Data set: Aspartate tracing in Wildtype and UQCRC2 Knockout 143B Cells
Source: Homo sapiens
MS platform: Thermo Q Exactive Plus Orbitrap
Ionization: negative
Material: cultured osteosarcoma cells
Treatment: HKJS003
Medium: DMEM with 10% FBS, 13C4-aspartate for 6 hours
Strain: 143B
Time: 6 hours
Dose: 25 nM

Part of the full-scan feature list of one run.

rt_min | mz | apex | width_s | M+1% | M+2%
8.96 | 357.034 | 2.6e4 | 13 | - | -
8.96 | 343.075 | 2.6e4 | 11 | - | -
8.96 | 407.088 | 2.4e4 | 16 | - | -
8.98 | 118.032 | 1.8e5 | 17 | - | -
8.98 | 315.068 | 1.1e5 | 9 | 16 | -
8.98 | 90.045 | 7.1e4 | 9 | - | -
8.98 | 183.969 | 6.3e4 | 10 | - | -
8.98 | 156.065 | 5.1e4 | 23 | - | -
8.98 | 180.057 | 4.5e4 | 9 | - | -
8.98 | 357.133 | 4.5e4 | 16 | 14 | -
8.98 | 245.970 | 4.1e4 | 13 | - | -
8.98 | 108.044 | 4.1e4 | 9 | - | -
8.98 | 170.117 | 3.8e4 | 13 | - | -
8.98 | 197.154 | 3.8e4 | 27 | - | -
8.98 | 253.180 | 3.4e4 | 17 | - | -
8.98 | 151.075 | 3.0e4 | 6 | - | -
8.98 | 237.055 | 2.7e4 | 4 | - | -
8.99 | 498.133 | 4.5e4 | 11 | 26 | 10
8.99 | 321.086 | 2.6e4 | 29 | - | -
9.01 | 132.023 | 9.7e4 | 10 | - | -
9.01 | 334.125 | 7.1e4 | 12 | 15 | -
9.01 | 136.862 | 5.6e4 | 17 | - | -
9.01 | 518.068 | 3.1e4 | 7 | - | -
9.01 | 300.048 | 1.5e5 | 16 | - | -
9.01 | 336.998 | 4.2e4 | 11 | - | -
9.03 | 160.060 | 1.4e5 | 14 | - | -
9.03 | 174.033 | 1.1e5 | 6 | - | -
9.03 | 138.046 | 1.1e5 | 13 | - | -
9.03 | 335.002 | 9.5e4 | 10 | - | -
9.03 | 71.012 | 9.2e4 | 17 | - | -
9.03 | 301.052 | 6.9e4 | 9 | - | -
9.03 | 217.082 | 6.0e4 | 14 | - | -
9.03 | 339.016 | 5.9e4 | 8 | - | -
9.03 | 137.039 | 4.9e4 | 17 | - | -
9.03 | 315.096 | 3.9e4 | 14 | - | -
9.03 | 336.000 | 3.7e4 | 7 | - | -
9.03 | 78.965 | 3.0e4 | 6 | - | -
9.03 | 273.965 | 2.9e4 | 10 | - | -
9.03 | 341.011 | 2.4e4 | 10 | - | -
9.03 | 337.062 | 2.3e4 | 10 | - | -
